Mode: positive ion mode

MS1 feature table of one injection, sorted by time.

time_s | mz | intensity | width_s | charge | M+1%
379 | 241.880 | 1.9e1 | 17 | - | -
379 | 155.965 | 1.2e1 | 9 | - | -
380 | 342.265 | 2.5e1 | 6 | - | -
380 | 156.995 | 1.9e1 | 6 | - | -
380 | 258.887 | 1.2e1 | 9 | - | -
382 | 116.968 | 2.1e1 | 22 | - | -
382 | 189.927 | 2.0e1 | 8 | - | -
382 | 184.926 | 1.9e1 | 11 | - | -
382 | 149.932 | 1.6e1 | 12 | - | -
382 | 144.965 | 1.2e1 | 8 | - | -
383 | 599.142 | 1.7e1 | 9 | - | -
383 | 159.967 | 1.7e1 | 36 | - | -
383 | 211.426 | 1.0e1 | 15 | - | -
383 | 106.518 | 6.1e0 | 9 | - | -
384 | 335.057 | 1.6e1 | 13 | - | -
384 | 241.886 | 1.5e1 | 19 | - | -
384 | 236.937 | 1.2e1 | 10 | - | -
385 | 118.963 | 1.3e1 | 6 | - | -
385 | 128.032 | 8.1e0 | 24 | - | -
385 | 100.815 | 5.1e0 | 12 | - | -
386 | 391.277 | 1.5e1 | 5 | - | -
386 | 509.219 | 8.1e0 | 7 | - | -
387 | 135.973 | 2.4e1 | 14 | - | -
387 | 223.987 | 1.0e1 | 5 | - | -
388 | 135.968 | 2.0e1 | 12 | - | -
388 | 297.086 | 1.9e1 | 9 | - | -
389 | 297.082 | 2.5e1 | 10 | - | -
389 | 185.922 | 2.2e1 | 6 | - | -
389 | 108.515 | 1.6e1 | 26 | - | -
390 | 266.878 | 9.1e0 | 9 | - | -
390 | 195.926 | 6.1e0 | 10 | - | -
391 | 149.022 | 7.1e0 | 10 | - | -
392 | 126.969 | 1.6e1 | 24 | - | -
392 | 153.129 | 1.5e1 | 11 | - | -
392 | 211.429 | 1.1e1 | 5 | - | -
393 | 302.850 | 1.7e1 | 10 | - | -
393 | 245.882 | 1.2e1 | 8 | - | -
394 | 153.958 | 1.9e1 | 14 | - | -
394 | 440.767 | 5.5e0 | 5 | - | -
395 | 185.986 | 2.7e1 | 41 | - | -
395 | 181.925 | 1.9e1 | 15 | - | -
395 | 176.959 | 9.0e0 | 10 | - | -
396 | 260.885 | 1.0e1 | 5 | - | -
396 | 149.026 | 9.1e0 | 9 | - | -
397 | 185.926 | 1.8e1 | 8 | - | -
397 | 108.905 | 5.1e0 | 5 | - | -
398 | 102.092 | 7.9e0 | 9 | - | -
398 | 473.190 | 6.1e0 | 10 | - | -
399 | 118.959 | 9.1e0 | 9 | - | -
400 | 117.933 | 2.2e1 | 7 | - | -
401 | 266.892 | 6.1e0 | 8 | - | -
402 | 118.963 | 1.7e1 | 15 | - | -
402 | 281.051 | 1.1e1 | 12 | - | -
403 | 243.884 | 2.7e1 | 47 | - | -
403 | 119.960 | 2.1e1 | 19 | - | -
403 | 110.969 | 1.7e1 | 11 | - | -
403 | 245.877 | 1.7e1 | 13 | - | -
403 | 239.889 | 6.6e0 | 6 | - | -
404 | 112.956 | 2.7e1 | 12 | - | -
404 | 146.951 | 8.1e0 | 8 | - | -
405 | 300.853 | 1.1e1 | 9 | - | -
405 | 102.009 | 1.1e1 | 13 | - | -
406 | 258.890 | 1.6e1 | 4 | - | -
406 | 188.980 | 1.0e1 | 10 | - | -
406 | 196.000 | 7.1e0 | 16 | - | -
406 | 231.043 | 6.1e0 | 4 | - | -
407 | 142.993 | 2.6e1 | 8 | - | -
407 | 109.969 | 1.9e1 | 41 | - | -
407 | 161.968 | 8.1e0 | 7 | - | -
408 | 223.992 | 1.4e1 | 14 | - | -
409 | 149.938 | 2.0e1 | 15 | - | -
409 | 298.856 | 1.8e1 | 17 | - | -
409 | 142.963 | 1.8e1 | 17 | - | -
409 | 155.971 | 1.2e1 | 16 | - | -
410 | 135.970 | 2.5e1 | 24 | - | -
410 | 185.922 | 2.2e1 | 9 | - | -
410 | 155.004 | 1.5e1 | 10 | - | -
410 | 109.512 | 8.1e0 | 10 | - | -
410 | 284.903 | 8.1e0 | 9 | - | -
411 | 142.991 | 2.5e1 | 42 | - | -
412 | 236.937 | 1.3e1 | 18 | - | -
413 | 153.124 | 1.3e1 | 12 | - | -
414 | 260.885 | 1.2e1 | 7 | - | -
414 | 171.150 | 1.1e1 | 11 | - | -
414 | 208.944 | 7.1e0 | 7 | - | -
415 | 159.966 | 2.0e1 | 9 | - | -
415 | 102.507 | 1.9e1 | 14 | - | -
415 | 247.877 | 4.1e0 | 10 | - | -
416 | 266.891 | 1.1e1 | 10 | - | -
417 | 110.971 | 2.0e1 | 10 | - | -
417 | 301.854 | 1.3e1 | 14 | - | -
417 | 179.074 | 6.1e0 | 10 | - | -
418 | 108.515 | 1.7e1 | 17 | - | -
419 | 549.211 | 1.4e1 | 8 | - | -
419 | 252.863 | 9.1e0 | 6 | - | -
419 | 256.852 | 8.1e0 | 9 | - | -
419 | 179.069 | 7.1e0 | 12 | - | -
419 | 161.973 | 7.1e0 | 9 | - | -
420 | 153.957 | 2.4e1 | 8 | - | -
420 | 118.961 | 1.3e1 | 17 | - | -
421 | 133.930 | 7.1e0 | 18 | - | -
421 | 581.151 | 6.1e0 | 10 | - | -
422 | 155.007 | 2.0e1 | 13 | - | -
422 | 241.883 | 1.9e1 | 22 | - | -
422 | 103.963 | 1.7e1 | 27 | - | -
422 | 149.026 | 1.0e1 | 9 | - | -
423 | 293.875 | 1.1e1 | 9 | - | -
424 | 181.929 | 2.1e1 | 14 | - | -
424 | 101.071 | 1.0e1 | 10 | - | -
425 | 135.968 | 2.1e1 | 13 | - | -
425 | 313.902 | 1.7e1 | 21 | - | -
425 | 153.122 | 8.1e0 | 14 | - | -
427 | 126.969 | 1.6e1 | 13 | - | -
427 | 302.865 | 1.6e1 | 7 | - | -
427 | 223.065 | 9.1e0 | 16 | - | -
428 | 149.933 | 1.7e1 | 16 | - | -
428 | 158.000 | 1.5e1 | 7 | - | -
428 | 306.888 | 1.4e1 | 7 | - | -
428 | 242.889 | 1.0e1 | 9 | - | -
429 | 272.872 | 1.3e1 | 5 | - | -
429 | 109.511 | 6.1e0 | 8 | - | -
430 | 124.960 | 1.8e1 | 42 | - | -
430 | 149.023 | 1.2e1 | 5 | - | -
431 | 100.338 | 7.8e0 | 7 | - | -
432 | 119.957 | 2.2e1 | 14 | - | -
432 | 163.041 | 1.9e1 | 7 | - | -
432 | 245.875 | 1.4e1 | 11 | - | -
432 | 155.972 | 1.3e1 | 19 | - | -
432 | 257.849 | 1.1e1 | 7 | - | -
433 | 147.946 | 2.0e1 | 8 | - | -
433 | 435.110 | 1.3e1 | 7 | - | -
433 | 112.517 | 1.0e1 | 17 | - | -
433 | 314.900 | 6.1e0 | 9 | - | -
434 | 111.520 | 1.8e1 | 8 | - | -
434 | 267.888 | 1.5e1 | 7 | - | -
435 | 184.929 | 2.4e1 | 10 | - | -
435 | 171.148 | 1.0e1 | 19 | - | -
436 | 304.859 | 2.3e1 | 5 | - | -
436 | 142.961 | 1.6e1 | 11 | - | -
436 | 127.967 | 7.1e0 | 8 | - | -
436 | 106.519 | 5.1e0 | 9 | - | -
437 | 183.925 | 1.4e1 | 10 | - | -
437 | 202.422 | 5.5e0 | 11 | - | -
438 | 391.289 | 1.3e1 | 12 | - | -
438 | 188.430 | 6.3e0 | 6 | - | -
439 | 181.927 | 2.1e1 | 14 | - | -
439 | 118.964 | 1.0e1 | 8 | - | -
440 | 159.962 | 1.8e1 | 9 | - | -
440 | 111.971 | 1.1e1 | 6 | - | -
440 | 252.860 | 9.1e0 | 15 | - | -
441 | 302.857 | 1.5e1 | 6 | - | -
442 | 432.100 | 1.9e1 | 13 | - | -
442 | 265.869 | 1.2e1 | 5 | - | -
442 | 254.853 | 6.8e0 | 7 | - | -
443 | 185.925 | 2.6e1 | 19 | - | -
443 | 231.048 | 1.7e1 | 7 | - | -
443 | 201.009 | 1.0e1 | 5 | - | -
443 | 211.433 | 1.0e1 | 11 | - | -
444 | 437.106 | 1.8e1 | 8 | - | -
445 | 126.969 | 1.3e1 | 15 | - | -
445 | 295.886 | 1.3e1 | 8 | - | -
445 | 149.021 | 1.0e1 | 8 | - | -
446 | 184.926 | 2.6e1 | 53 | - | -
446 | 102.945 | 9.3e0 | 5 | - | -
446 | 111.963 | 6.5e0 | 6 | - | -
447 | 155.001 | 2.4e1 | 15 | - | -
447 | 149.931 | 1.2e1 | 6 | - | -
447 | 436.121 | 1.2e1 | 7 | - | -
447 | 171.978 | 8.0e0 | 8 | - | -
448 | 127.036 | 1.9e1 | 16 | - | -
448 | 236.942 | 9.1e0 | 6 | - | -
448 | 121.958 | 6.2e0 | 7 | - | -
448 | 109.516 | 6.1e0 | 8 | - | -
449 | 473.144 | 2.5e1 | 6 | - | -
449 | 124.956 | 1.7e1 | 15 | - | -
449 | 433.111 | 1.6e1 | 10 | - | -
450 | 223.985 | 1.2e1 | 30 | - | -
450 | 155.967 | 1.1e1 | 14 | - | -
450 | 211.429 | 1.0e1 | 11 | - | -
450 | 153.124 | 9.8e0 | 12 | - | -
450 | 146.958 | 8.1e0 | 19 | - | -
450 | 100.914 | 7.1e0 | 9 | - | -
451 | 110.955 | 1.1e1 | 15 | - | -
451 | 165.983 | 1.1e1 | 14 | - | -
451 | 149.024 | 8.1e0 | 10 | - | -
452 | 189.927 | 1.6e1 | 7 | - | -
452 | 291.888 | 1.3e1 | 9 | - | -
453 | 108.909 | 1.0e1 | 10 | - | -
454 | 119.958 | 2.3e1 | 29 | - | -
454 | 159.962 | 1.7e1 | 6 | - | -
455 | 142.992 | 2.7e1 | 8 | - | -
455 | 149.935 | 1.6e1 | 12 | - | -
455 | 128.030 | 1.0e1 | 14 | - | -
455 | 236.935 | 6.3e0 | 7 | - | -
456 | 241.884 | 2.1e1 | 9 | - | -
456 | 153.960 | 2.0e1 | 44 | - | -
456 | 189.923 | 1.5e1 | 21 | - | -
456 | 265.869 | 1.2e1 | 6 | - | -
456 | 106.908 | 7.7e0 | 22 | - | -
456 | 188.428 | 6.1e0 | 8 | - | -
